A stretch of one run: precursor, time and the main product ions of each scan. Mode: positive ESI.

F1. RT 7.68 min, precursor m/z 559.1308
m/z: 167.0550,223.0628,224.0648,225.0565,226.0437,227.0407,228.0390,267.0008,283.0465,285.0101,286.0107,287.0050,288.0092,299.0618,300.0623,301.0605,302.0616,305.0201,355.0680,356.0717,357.0677,358.0683,359.0666,361.0243,362.0227,373.0956,375.0829,559.1309
I(rel): 0.01,0.08,0.03,0.08,0.05,0.05,0.01,0.02,0.01,0.05,0.03,0.07,0.03,0.08,0.05,0.10,0.03,0.02,0.03,0.03,0.10,0.04,0.02,0.01,0.01,0.01,0.01,1.00

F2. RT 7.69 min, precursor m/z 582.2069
m/z: 149.0434,167.0554,168.0573,223.0642,224.0633,225.0419,226.0390,239.0952,281.0482,283.0351,285.0156,286.0148,287.0053,299.0613,300.0616,301.0575,303.0196,344.9757,345.9803,346.9739,355.0689,356.0723,357.0652,359.0291,360.0283,371.0971,415.0416,417.0323
I(rel): 0.08,0.55,0.10,0.31,0.09,0.25,0.11,0.17,0.17,0.06,0.19,0.08,0.08,1.00,0.41,0.35,0.11,0.27,0.16,0.08,0.41,0.14,0.11,0.14,0.08,0.10,0.11,0.06

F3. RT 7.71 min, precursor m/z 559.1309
m/z: 167.0546,223.0629,224.0640,225.0431,226.0440,227.0403,228.0403,268.9942,283.0478,285.0092,286.0094,287.0076,288.0093,299.0616,300.0612,301.0587,302.0590,303.0566,305.0171,355.0681,356.0699,357.0677,358.0674,359.0650,361.0279,373.0975,375.0797,559.1307
I(rel): 0.01,0.07,0.05,0.09,0.05,0.06,0.01,0.01,0.01,0.05,0.04,0.06,0.02,0.06,0.04,0.09,0.02,0.01,0.02,0.03,0.03,0.09,0.04,0.02,0.01,0.01,0.01,1.00

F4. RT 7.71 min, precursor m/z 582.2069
m/z: 149.0433,167.0544,168.0552,169.0484,223.0644,224.0658,225.0408,227.0406,239.0912,281.0520,283.0488,285.0092,299.0620,300.0667,301.0624,303.0175,342.9991,344.9766,346.9734,355.0699,356.0702,357.0671,359.0303,361.0289,371.0992,415.0305,417.0382,429.0822
I(rel): 0.07,0.32,0.20,0.06,0.52,0.13,0.22,0.09,0.12,0.11,0.06,0.20,1.00,0.43,0.12,0.09,0.05,0.18,0.10,0.49,0.18,0.10,0.14,0.13,0.09,0.06,0.06,0.07

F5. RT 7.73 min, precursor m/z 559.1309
m/z: 167.0616,207.0237,223.0595,224.0652,225.0425,226.0460,227.0410,228.0409,268.9920,281.0554,285.0094,286.0167,287.0093,288.0086,299.0619,300.0607,301.0609,302.0614,303.0188,304.0213,305.0187,355.0707,356.0680,357.0676,358.0779,359.0662,360.0219,559.1318
I(rel): 0.02,0.02,0.06,0.07,0.15,0.06,0.09,0.02,0.02,0.02,0.06,0.04,0.05,0.02,0.12,0.10,0.08,0.05,0.03,0.02,0.03,0.03,0.03,0.08,0.03,0.04,0.02,1.00

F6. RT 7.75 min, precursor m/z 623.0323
m/z: 269.9353,287.9480,289.9420,291.9404,311.9489,329.9578,331.9541,333.9509,349.9653,351.9622,353.9576,354.9365,371.9682,393.9701,395.9662,413.9775,415.9731,416.9597,455.9894,457.9812,475.9966,477.9886,478.9890,540.0057,541.0108,558.0148,559.0204,623.0318
I(rel): 0.04,0.05,0.08,0.04,0.04,0.05,0.16,0.05,0.03,0.11,0.06,0.04,0.04,0.21,0.03,0.14,0.15,0.03,0.20,0.07,0.25,0.38,0.05,1.00,0.15,0.30,0.06,0.84

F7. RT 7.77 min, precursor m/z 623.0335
m/z: 274.9336,287.9479,289.9441,290.9272,291.9393,309.9535,329.9597,331.9561,333.9474,351.9584,353.9557,373.9632,393.9703,395.9649,411.9824,413.9787,414.9675,415.9721,455.9900,457.9856,475.9961,477.9896,478.9920,540.0075,541.0079,558.0167,559.0251,623.0318
I(rel): 0.04,0.04,0.05,0.05,0.06,0.04,0.04,0.10,0.03,0.08,0.04,0.05,0.23,0.05,0.04,0.12,0.03,0.12,0.19,0.05,0.25,0.34,0.05,1.00,0.12,0.23,0.04,0.81

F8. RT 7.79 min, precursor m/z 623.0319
m/z: 125.9899,247.9312,269.9382,289.9422,290.9267,311.9452,329.9586,331.9557,333.9475,351.9587,353.9558,371.9659,373.9680,391.9730,393.9707,413.9766,415.9715,416.9649,455.9866,457.9835,475.9928,476.9956,477.9897,478.9816,540.0070,541.0117,558.0168,623.0315
I(rel): 0.05,0.04,0.05,0.08,0.05,0.05,0.05,0.10,0.05,0.11,0.05,0.04,0.05,0.04,0.25,0.14,0.16,0.03,0.24,0.08,0.25,0.04,0.39,0.04,1.00,0.15,0.36,0.89

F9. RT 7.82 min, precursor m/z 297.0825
m/z: 207.0327,209.0099,223.0298,225.0426,226.0444,227.0280,228.0229,228.9999,247.0141,248.9867,250.9795,265.0192,266.0192,266.9991,267.9991,268.9936,270.0069,281.0511,282.0518,283.0308,284.0296,285.0265,286.0243
I(rel): 0.02,0.02,0.02,0.28,0.05,0.04,0.02,0.02,0.02,0.09,0.02,0.11,0.04,0.48,0.13,0.07,0.02,0.18,0.04,1.00,0.28,0.16,0.01

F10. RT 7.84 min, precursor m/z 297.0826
m/z: 207.0342,209.0102,225.0446,226.0447,227.0226,228.0194,228.9982,230.9980,247.0156,248.9890,255.0000,265.0219,266.0178,267.0000,268.0014,268.9978,269.9906,281.0512,282.0491,283.0307,284.0319,285.0285,286.0152
I(rel): 0.02,0.01,0.36,0.06,0.07,0.02,0.03,0.01,0.03,0.09,0.01,0.15,0.04,0.62,0.13,0.07,0.01,0.19,0.04,1.00,0.27,0.15,0.02

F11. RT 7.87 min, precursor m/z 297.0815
m/z: 95.0460,121.0988,157.1006,172.0887,207.1704,225.0416,226.0435,231.9019,259.1279,265.0223,266.0169,267.0034,268.0112,268.2667,268.9932,281.0545,283.0287,284.0374,285.0316,286.0246
I(rel): 0.12,0.09,0.12,0.11,0.11,0.16,0.12,0.09,0.07,0.24,0.13,0.57,0.09,0.10,0.10,0.50,1.00,0.14,0.38,0.09

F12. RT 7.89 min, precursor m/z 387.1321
m/z: 147.0652,148.0689,149.0439,150.0462,165.0740,167.0553,168.0557,169.0536,190.0715,207.0315,225.0419,226.0432,227.0267,265.0193,266.0194,266.9977,267.9975,268.9939,281.0507,282.0539,283.0309,284.0298,285.0261,299.0614,300.0635,301.0608,302.0569
I(rel): 0.08,0.01,0.21,0.03,0.01,1.00,0.11,0.05,0.02,0.01,0.08,0.02,0.01,0.04,0.01,0.06,0.01,0.01,0.11,0.02,0.21,0.06,0.03,0.76,0.16,0.10,0.01

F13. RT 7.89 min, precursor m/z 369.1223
m/z: 147.0644,149.0450,150.0444,151.0445,165.0752,167.0554,168.0555,169.0534,188.0860,207.0303,225.0404,226.0462,227.0140,265.0207,266.9992,268.0036,281.0518,282.0510,283.0300,284.0324,285.0225,299.0619,300.0618,301.0569,317.0788
I(rel): 0.06,0.18,0.02,0.02,0.03,1.00,0.11,0.06,0.01,0.03,0.06,0.03,0.01,0.06,0.10,0.02,0.10,0.04,0.36,0.06,0.03,0.75,0.13,0.08,0.01

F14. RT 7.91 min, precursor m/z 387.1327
m/z: 136.0273,147.0644,149.0435,150.0475,165.0784,167.0560,168.0543,169.0497,193.9505,225.0458,227.0292,228.0361,244.9764,265.0181,267.0017,267.9956,273.0567,281.0485,282.0497,283.0280,286.0220,299.0607,300.0629,301.0570,302.0369,302.0580,385.2213,385.2965
I(rel): 0.03,0.10,0.19,0.02,0.05,1.00,0.13,0.02,0.02,0.04,0.02,0.02,0.03,0.04,0.04,0.05,0.02,0.11,0.03,0.22,0.03,0.74,0.20,0.06,0.03,0.03,0.04,0.03

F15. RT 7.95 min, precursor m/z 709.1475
m/z: 169.0523,183.1345,184.0737,223.0618,225.0396,225.0585,227.0499,268.9950,285.0158,287.0021,299.0624,300.0623,302.0570,355.0721,356.0704,357.0688,359.0297,360.0266,361.0339,362.0244,371.1052,375.0782,417.0269,429.0802,431.0912,537.4881,537.5237,709.1466
I(rel): 0.02,0.02,0.03,0.05,0.04,0.04,0.03,0.03,0.03,0.02,0.08,0.06,0.04,0.08,0.10,0.09,0.04,0.03,0.05,0.06,0.02,0.03,0.02,0.02,0.02,0.02,0.03,1.00

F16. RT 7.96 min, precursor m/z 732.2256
m/z: 184.0744,195.0037,208.2117,214.1106,223.0607,225.0648,299.0601,306.2811,310.3121,326.9992,343.0336,359.0159,373.1163,374.0858,375.0775,429.0839,450.3293,489.0618,563.5070,574.4731,580.8963,589.5419,590.5627,591.5308,591.5741,592.5698,594.9509,672.9496
I(rel): 1.00,0.13,0.05,0.05,0.08,0.06,0.11,0.09,0.05,0.05,0.07,0.05,0.05,0.05,0.09,0.05,0.05,0.05,0.11,0.05,0.07,0.11,0.05,0.05,0.08,0.05,0.06,0.05

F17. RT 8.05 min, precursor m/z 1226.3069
m/z: 223.0604,224.0622,239.0965,298.0786,299.0650,300.0620,302.0622,305.0169,355.0718,356.0771,357.0712,358.0352,359.0289,361.0197,371.1016,372.1023,373.0971,415.0348,429.0933,430.0941,431.0919,432.0857,445.1277,448.1107,504.1115,1222.0018,1223.0011,1226.3029
I(rel): 0.23,0.13,0.18,0.15,0.24,0.23,0.12,0.15,1.00,0.49,0.57,0.13,0.38,0.21,0.87,0.42,0.43,0.18,0.34,0.25,0.33,0.12,0.16,0.19,0.15,0.27,0.23,0.78

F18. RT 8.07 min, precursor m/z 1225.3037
m/z: 239.0943,285.0111,297.0865,298.0829,299.0605,300.0701,301.0587,355.0702,356.0700,357.0691,359.0299,360.0288,361.0251,371.0992,372.1003,373.0803,374.0915,375.0748,416.0445,429.0891,430.0829,431.0836,445.1093,446.1220,447.1196,448.1115,1222.0027,1225.2972
I(rel): 0.24,0.19,0.10,0.12,0.48,0.12,0.17,1.00,0.48,0.36,0.42,0.24,0.14,0.59,0.30,0.30,0.11,0.10,0.11,0.33,0.24,0.28,0.18,0.13,0.18,0.11,0.24,0.46

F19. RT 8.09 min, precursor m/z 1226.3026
m/z: 239.0863,241.0961,297.0748,299.0621,300.0634,301.0585,355.0671,356.0702,357.0679,358.0675,359.0312,360.0231,361.0300,362.0265,371.1012,372.1017,373.0920,374.0919,375.0952,429.0835,430.0915,431.0885,445.1167,446.1244,447.1174,505.1121,1221.9916,1226.2960
I(rel): 0.10,0.12,0.18,0.57,0.30,0.15,1.00,0.58,0.57,0.17,0.29,0.19,0.10,0.10,0.51,0.39,0.35,0.12,0.13,0.23,0.22,0.22,0.14,0.22,0.11,0.10,0.16,0.68

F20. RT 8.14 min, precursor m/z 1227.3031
m/z: 167.0541,221.0830,241.0905,285.0065,297.0900,299.0662,300.0670,301.0554,355.0717,356.0714,357.0701,358.0747,359.0381,360.0345,371.1021,372.1039,373.1013,374.0967,375.0881,429.0839,430.0883,431.0876,445.1247,446.1138,506.1064,1222.9956,1225.3019,1227.3043
I(rel): 0.12,0.10,0.16,0.08,0.13,0.42,0.13,0.13,0.80,0.48,0.35,0.21,0.21,0.17,0.18,0.24,0.43,0.18,0.11,0.24,0.09,0.28,0.27,0.15,0.09,0.09,0.89,1.00

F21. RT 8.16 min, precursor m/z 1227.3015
m/z: 167.0560,223.0603,239.0977,285.0117,297.0769,298.0914,299.0663,355.0719,356.0757,357.0703,358.0658,359.0552,360.0352,361.0248,362.0253,371.1036,372.0920,373.0983,374.0772,375.0899,429.0891,430.0844,431.0896,433.0825,447.1148,505.1181,1225.2977,1227.2910
I(rel): 0.22,0.16,0.15,0.13,0.13,0.11,0.32,0.50,0.38,0.25,0.24,0.13,0.22,0.13,0.30,0.34,0.18,0.17,0.15,0.12,0.35,0.25,0.31,0.11,0.18,0.12,0.76,1.00

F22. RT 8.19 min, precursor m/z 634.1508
m/z: 167.0573,223.0632,224.0641,225.0594,226.0532,227.0420,285.0089,286.0083,287.0065,288.0085,299.0598,300.0605,301.0591,302.0560,303.0562,305.0195,355.0696,356.0692,357.0693,358.0679,359.0310,359.0635,360.0271,361.0262,362.0255,373.0954,374.0917,634.1503
I(rel): 0.01,0.06,0.04,0.04,0.02,0.03,0.03,0.03,0.04,0.02,0.03,0.06,0.07,0.02,0.02,0.01,0.04,0.07,0.12,0.07,0.02,0.03,0.02,0.04,0.03,0.02,0.02,1.00

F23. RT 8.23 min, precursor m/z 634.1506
m/z: 167.0534,168.0559,223.0656,224.0649,225.0576,226.0553,227.0397,285.0085,286.0107,287.0061,299.0629,300.0612,301.0591,302.0610,303.0550,305.0183,355.0712,356.0717,357.0670,358.0680,359.0319,359.0654,360.0315,361.0273,362.0285,363.0218,477.0003,634.1513
I(rel): 0.06,0.02,0.10,0.05,0.10,0.06,0.05,0.04,0.08,0.06,0.08,0.08,0.11,0.07,0.03,0.04,0.07,0.06,0.09,0.11,0.03,0.05,0.02,0.05,0.05,0.02,0.03,1.00

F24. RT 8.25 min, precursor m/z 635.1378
m/z: 138.0753,151.0462,167.0479,168.0596,184.0725,196.1324,199.1505,223.0667,225.0594,226.0449,241.0920,288.0112,299.0595,301.0633,305.0230,355.0745,356.0717,357.0696,358.0645,359.0751,362.0301,372.1004,376.0795,379.0789,384.7436,460.9640,633.1481,635.1431
I(rel): 0.02,0.03,0.02,0.03,0.02,0.02,0.02,0.02,0.02,0.02,0.02,0.03,0.02,0.04,0.02,0.02,0.02,0.03,0.05,0.02,0.02,0.02,0.02,0.02,0.02,0.03,1.00,0.56

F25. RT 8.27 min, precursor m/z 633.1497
m/z: 167.0596,223.0626,225.0600,226.0434,227.0433,266.9990,269.9887,283.0499,285.0064,286.0090,287.0074,289.0028,299.0639,300.0623,301.0583,302.0597,305.0214,355.0731,356.0657,357.0689,358.0654,360.0333,361.0170,371.0918,373.0823,374.0863,432.0933,633.1494
I(rel): 0.06,0.24,0.09,0.03,0.11,0.08,0.03,0.06,0.10,0.10,0.17,0.04,0.16,0.13,0.27,0.05,0.08,0.21,0.17,0.17,0.07,0.05,0.08,0.03,0.04,0.04,0.03,1.00

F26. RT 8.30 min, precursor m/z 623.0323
m/z: 269.9379,287.9488,289.9444,290.9276,291.9372,309.9502,311.9493,329.9543,331.9525,351.9581,353.9550,373.9630,393.9716,395.9692,413.9765,414.9649,415.9702,455.9869,457.9826,475.9951,477.9877,478.9882,494.0018,540.0060,541.0063,558.0134,559.0195,623.0322
I(rel): 0.06,0.04,0.10,0.05,0.06,0.05,0.04,0.06,0.15,0.10,0.05,0.06,0.25,0.05,0.18,0.04,0.17,0.21,0.06,0.23,0.45,0.06,0.04,1.00,0.13,0.35,0.06,0.93

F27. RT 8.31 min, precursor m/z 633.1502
m/z: 149.0418,167.0526,208.0353,223.0653,224.0682,225.0431,226.0428,227.0431,239.0967,241.1025,282.0478,283.0379,285.0049,286.0121,287.0006,299.0540,300.0652,301.0586,345.9690,355.0721,357.0609,360.0293,361.0365,371.0999,417.0440,431.0982,432.0749,633.1517
I(rel): 0.11,0.22,0.09,0.15,0.10,0.22,0.21,0.08,0.08,0.07,0.08,0.07,0.10,0.16,0.12,0.10,0.19,0.13,0.07,0.22,0.23,0.08,0.10,0.08,0.07,0.10,0.09,1.00

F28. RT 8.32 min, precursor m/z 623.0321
m/z: 125.9905,269.9384,287.9457,289.9395,291.9384,329.9582,331.9536,349.9630,351.9605,352.9434,353.9550,371.9645,373.9657,391.9735,393.9699,395.9669,413.9767,415.9706,455.9875,457.9832,475.9921,477.9893,478.9853,540.0052,541.0080,558.0165,559.0160,623.0309
I(rel): 0.05,0.04,0.04,0.06,0.06,0.04,0.14,0.04,0.09,0.04,0.07,0.05,0.04,0.04,0.21,0.06,0.17,0.15,0.18,0.04,0.26,0.44,0.05,1.00,0.09,0.35,0.06,0.82

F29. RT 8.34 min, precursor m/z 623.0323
m/z: 204.9758,269.9386,287.9478,289.9455,290.9292,291.9377,309.9521,329.9569,331.9535,333.9476,349.9633,351.9599,353.9552,373.9621,393.9695,395.9671,413.9771,415.9720,455.9857,457.9853,475.9954,477.9897,478.9883,540.0072,541.0079,558.0165,559.0193,623.0327
I(rel): 0.04,0.04,0.05,0.07,0.04,0.06,0.04,0.04,0.12,0.04,0.04,0.10,0.07,0.05,0.25,0.06,0.15,0.13,0.24,0.06,0.21,0.36,0.04,1.00,0.13,0.31,0.05,0.85

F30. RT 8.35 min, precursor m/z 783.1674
m/z: 124.9998,168.0521,184.0730,195.0004,223.0628,224.0634,225.0441,226.0451,227.0330,228.0302,285.0097,287.0029,299.0600,300.0598,301.0569,355.0657,356.0685,357.0699,358.0726,359.0317,360.0266,361.0298,371.1084,373.0922,429.0878,430.0896,432.0887,783.1683
I(rel): 0.03,0.03,1.00,0.10,0.22,0.05,0.08,0.04,0.03,0.03,0.03,0.03,0.12,0.08,0.10,0.08,0.07,0.07,0.04,0.05,0.05,0.05,0.03,0.03,0.04,0.06,0.04,0.61

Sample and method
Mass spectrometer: maXis
Run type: blank
Method: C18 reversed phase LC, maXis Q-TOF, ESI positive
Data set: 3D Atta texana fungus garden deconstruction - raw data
